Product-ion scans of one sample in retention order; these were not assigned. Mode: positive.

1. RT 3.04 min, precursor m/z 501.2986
m/z  I [%]
501.3042  100
459.2610  1
456.2339  1
455.3940  1
293.1567  1
197.1986  2

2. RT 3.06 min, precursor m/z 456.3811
m/z  I [%]
456.3864  100
454.2566  1
441.3492  3
399.3365  3
294.1103  1
257.2677  1
256.2607  8
230.1580  2
176.1029  1
147.1126  2
129.0675  2
109.1051  1
83.0847  3

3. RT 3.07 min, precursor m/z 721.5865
m/z  I [%]
721.5931  100
719.6731  1
717.0654  1
715.0266  6
705.6060  1
686.4732  1
654.9838  2
653.4714  1
615.2096  2
437.3475  1
408.2730  2
398.2685  2
349.2802  1
337.2967  3
200.1354  2
95.0840  7

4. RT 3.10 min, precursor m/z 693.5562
m/z  I [%]
693.5639  100
689.6422  1
664.6569  1
397.2722  1
83.0843  1

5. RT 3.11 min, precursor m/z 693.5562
m/z  I [%]
693.5633  100
665.7001  1
552.4876  1
541.8500  1
364.1895  1
357.0466  1
341.0083  1
306.1219  1
205.0717  1
118.0932  1
101.0941  1
87.0438  4
59.0516  2

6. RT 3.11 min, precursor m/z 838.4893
m/z  I [%]
838.4973  100
820.6341  4
820.5228  10
782.4127  5
622.3124  9
620.3406  6
617.5264  4
566.6469  15
456.2648  5
431.9126  10
402.1497  1
265.2596  10
211.9126  2
87.0439  8

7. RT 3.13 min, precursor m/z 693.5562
m/z  I [%]
693.5663  100
123.0784  1
87.0409  1

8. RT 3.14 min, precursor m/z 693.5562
m/z  I [%]
693.5618  100
691.1533  1
690.1605  1
689.4663  1
600.0975  2
455.2177  2
444.3926  1
431.2110  3
395.2527  1
348.1704  2
341.0087  1
311.2900  3
295.3156  1
286.1479  1
199.1686  3
187.1060  2
186.0833  4
138.0870  4
135.1153  3
119.0678  4
87.0459  7
69.0693  2

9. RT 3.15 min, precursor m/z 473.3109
m/z  I [%]
473.3128  100
430.2776  41
419.2392  22
365.0546  12
361.1909  20
322.0456  26
310.3027  6
305.1228  22
252.1712  17
179.1144  66

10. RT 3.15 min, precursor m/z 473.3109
m/z  I [%]
473.3108  100
438.4171  19
437.4222  32
431.2823  41
427.3570  8
419.2328  65
418.2505  91
417.2578  91
365.2589  16
365.2330  10
363.1855  19
362.1995  25
319.2662  9
307.1194  54
271.1229  88
219.1314  67
161.1312  59
155.1410  62
145.1102  64
133.0490  48
123.1206  52
103.0925  83

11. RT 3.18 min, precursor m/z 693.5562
m/z  I [%]
693.5637  100
691.3984  1
653.4478  4
385.2998  2
185.1131  2
131.0286  1
115.0760  1

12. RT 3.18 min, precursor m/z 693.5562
m/z  I [%]
693.5621  100
691.2604  1
678.5201  2
658.4166  2
506.0544  1
427.3854  1
341.0283  1
320.2719  1
256.1644  2
227.2039  2
215.1607  1
197.0756  1
119.0808  2
87.0474  2

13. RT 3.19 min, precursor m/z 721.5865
m/z  I [%]
721.5927  100
719.4016  1
713.6854  1
703.5329  1
696.3266  1
665.4181  2
568.4702  1
529.3596  1
473.2231  1
397.2788  2
172.0501  3
156.0845  2
117.0892  2
101.0964  1
89.0619  2
87.0416  1

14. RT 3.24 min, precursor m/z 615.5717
m/z  I [%]
615.5783  100
589.3798  1
561.3971  1
559.6246  6
543.3004  1
462.3119  1
446.2269  3
424.2454  1
382.2448  3
355.3681  2
352.3512  3
334.2975  2
298.2725  2
286.1523  2
284.1586  2
282.0682  1
275.2530  2
268.0093  1
257.2200  2
233.2208  1
125.0968  1
115.0767  1
107.0827  1
102.0739  2
88.0465  3
59.0577  1
59.0473  3

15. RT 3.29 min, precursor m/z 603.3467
m/z  I [%]
603.3505  100
589.4640  1
571.4701  2
530.3645  2
503.3304  2
388.8029  2
250.1842  2
145.0103  1
142.0608  2

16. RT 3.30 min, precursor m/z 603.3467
m/z  I [%]
603.3505  100
596.4021  3
590.5020  1
588.1396  3
559.3674  2
549.2322  3
506.3916  2
474.3896  3
435.2210  2
333.3383  1
324.3149  4
284.2337  8
281.0646  2
250.1840  2
142.0624  2
87.0447  13

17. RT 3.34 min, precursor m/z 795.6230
m/z  I [%]
795.6293  100
794.0115  1
792.9330  2
792.3949  1
792.1661  1
790.6746  1
764.4001  1
751.9749  1
608.1826  1
605.5568  2
574.2665  8
524.4996  2
380.2092  1
378.0581  1
364.2298  1
125.1328  3

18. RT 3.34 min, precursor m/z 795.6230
m/z  I [%]
795.6320  100
793.6510  1
793.1056  1
792.7513  1
792.3949  1
791.6940  1
791.6487  1
791.2469  1
765.4796  1
742.3725  1
723.4824  6
712.5218  1
633.5204  2
549.4832  3
511.3413  3
410.2963  2
389.1714  1
364.2234  4
306.2290  1
280.0627  1
255.2229  5
223.0996  1
211.0975  2

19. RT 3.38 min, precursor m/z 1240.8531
m/z  I [%]
1240.8611  100
1235.8588  1
1233.6228  1
1233.5377  1
1232.8210  1
1159.0284  1
957.6002  1
956.5834  5
955.6331  3
629.3905  1

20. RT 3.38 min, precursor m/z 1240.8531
m/z  I [%]
1240.8601  100
1155.6510  1
1004.6574  1
957.6014  3
956.5901  9
955.5994  3
808.4032  1
710.4637  1
365.2499  1

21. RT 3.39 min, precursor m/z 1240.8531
m/z  I [%]
1240.8582  100
1235.3861  2
1224.8485  3
1182.0603  2
1158.6504  1
1155.7335  2
1106.7283  2
984.6349  2
977.2382  2
975.6499  2
975.6063  2
974.7213  1
974.6210  2
973.6335  3
973.5876  2
958.6104  5
958.5420  2
958.1634  1
957.6006  19
957.1522  1
957.1027  1
956.5905  70
955.5903  17
952.7485  1
903.6096  2
900.5355  2
900.2667  3
899.6246  3
829.6343  1
716.4311  4
663.4895  2
264.1680  4
219.9193  1
99.0833  7

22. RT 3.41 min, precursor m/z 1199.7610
m/z  I [%]
1199.7657  100
341.3018  3

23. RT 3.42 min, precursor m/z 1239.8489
m/z  I [%]
1239.8558  100
1234.3248  1
1008.2495  1
1006.8917  1
998.9089  1
973.5912  3
956.5928  1
955.9406  1
955.6519  3
955.6009  5
955.5724  6
900.7269  1
792.8223  2
589.5441  3
317.1683  1
80.9763  3

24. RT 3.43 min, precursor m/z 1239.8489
m/z  I [%]
1239.8551  78
1233.9119  2
1230.5132  4
1207.6726  5
1204.7321  4
1191.8024  2
1081.7756  3
1080.6544  3
1046.6226  3
1005.5645  3
986.6461  2
985.6010  9
959.2362  2
957.9744  2
957.6146  11
956.6261  23
956.5863  37
956.1250  3
955.5857  100
865.8035  6
749.0015  3
732.3903  3
691.4227  10
675.3895  4
631.3860  3
492.1133  3
468.1265  8
428.9693  9
315.2517  4
285.1953  3
284.1277  2
272.1454  6
260.1788  2
259.1700  21
203.1456  4
166.0891  11

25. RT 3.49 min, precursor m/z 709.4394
m/z  I [%]
709.4475  100
574.0113  1
382.1609  1
207.1589  2

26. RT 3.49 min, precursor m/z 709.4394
m/z  I [%]
709.4478  100
706.4056  3
705.0728  1
687.8010  1
675.4933  2
618.1819  1
583.3417  1
576.3582  2
571.4623  1
562.1273  2
561.3081  1
560.3188  3
495.2881  1
494.2698  1
481.2523  2
476.3609  3
443.3699  3
441.2021  3
439.2259  4
438.2332  2
407.2557  2
353.3267  5
345.1319  2
312.3044  2
283.2546  1
268.9898  2
239.2264  2
231.1565  2
228.1436  6
227.9549  1
222.0812  1
206.0493  4
205.0719  1
164.0136  6
55.0528  2

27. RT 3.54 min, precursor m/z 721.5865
m/z  I [%]
721.5933  100
59.0480  1

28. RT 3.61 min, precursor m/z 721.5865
m/z  I [%]
721.5906  100
655.4469  3
511.2825  1
455.1872  2
415.3551  1
414.3734  1
335.1893  1
301.1736  1
299.1847  1
283.0213  2
149.0924  2
83.0859  2

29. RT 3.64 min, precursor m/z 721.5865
m/z  I [%]
721.5939  100
719.9703  1
719.5535  1
718.7382  1
97.1037  1
96.0432  1

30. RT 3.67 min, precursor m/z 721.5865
m/z  I [%]
721.5917  32
607.4038  1
478.9935  1
413.7561  2
300.0835  3
285.9433  2
60.0646  3
60.0552  3
59.0603  100

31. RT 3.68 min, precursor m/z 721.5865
m/z  I [%]
721.5918  21
60.0786  2
60.0607  4
59.0602  100

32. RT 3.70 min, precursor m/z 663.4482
m/z  I [%]
553.3333  3
552.3289  8
551.3272  14
497.2681  7
496.2686  39
495.2664  100
441.2090  1
440.2094  11
439.2033  43
386.1422  1
384.1480  3
383.1384  16
327.0767  6
307.1024  1
147.1127  4
57.0699  21

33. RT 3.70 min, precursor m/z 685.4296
m/z  I [%]
685.4359  100
670.7152  1

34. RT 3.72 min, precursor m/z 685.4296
m/z  I [%]
685.5486  1
685.4391  100

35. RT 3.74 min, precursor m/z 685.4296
m/z  I [%]
685.4390  100
639.4240  1

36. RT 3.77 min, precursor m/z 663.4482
m/z  I [%]
607.3895  2
553.3287  4
552.3365  8
551.3264  8
498.2757  2
497.2690  6
496.2710  35
495.2662  100
495.2135  1
495.1255  1
441.2046  2
440.2076  13
439.2018  56
384.1392  3
383.1389  13
327.0770  5
278.2150  1
251.0400  3
58.0722  3
57.0702  19
51.9221  2

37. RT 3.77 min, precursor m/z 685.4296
m/z  I [%]
685.4370  100
335.2469  1

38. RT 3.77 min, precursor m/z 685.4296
m/z  I [%]
685.4349  100
91.5851  2

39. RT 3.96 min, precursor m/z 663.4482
m/z  I [%]
608.4122  2
608.3831  2
607.3887  5
553.3246  3
552.3261  10
551.3289  13
497.2637  3
496.2728  43
495.9654  1
495.2642  100
452.7190  2
442.2047  2
440.2073  8
439.1986  55
427.3994  1
383.1403  12
365.1790  2
363.1631  4
350.2894  2
328.0746  2
327.0748  9
307.1077  3
285.1433  3
251.0435  2
219.1815  2
156.9989  3
131.0044  4
128.1045  3
102.1250  3
102.0632  2
97.1012  2
87.0445  2
74.0942  10
59.0605  3
58.0711  4
57.0693  32

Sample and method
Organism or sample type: Antarctic bacteria
Instrument: Agilent QTOF
Medium: R2YE
Treatment: untreated control
Project: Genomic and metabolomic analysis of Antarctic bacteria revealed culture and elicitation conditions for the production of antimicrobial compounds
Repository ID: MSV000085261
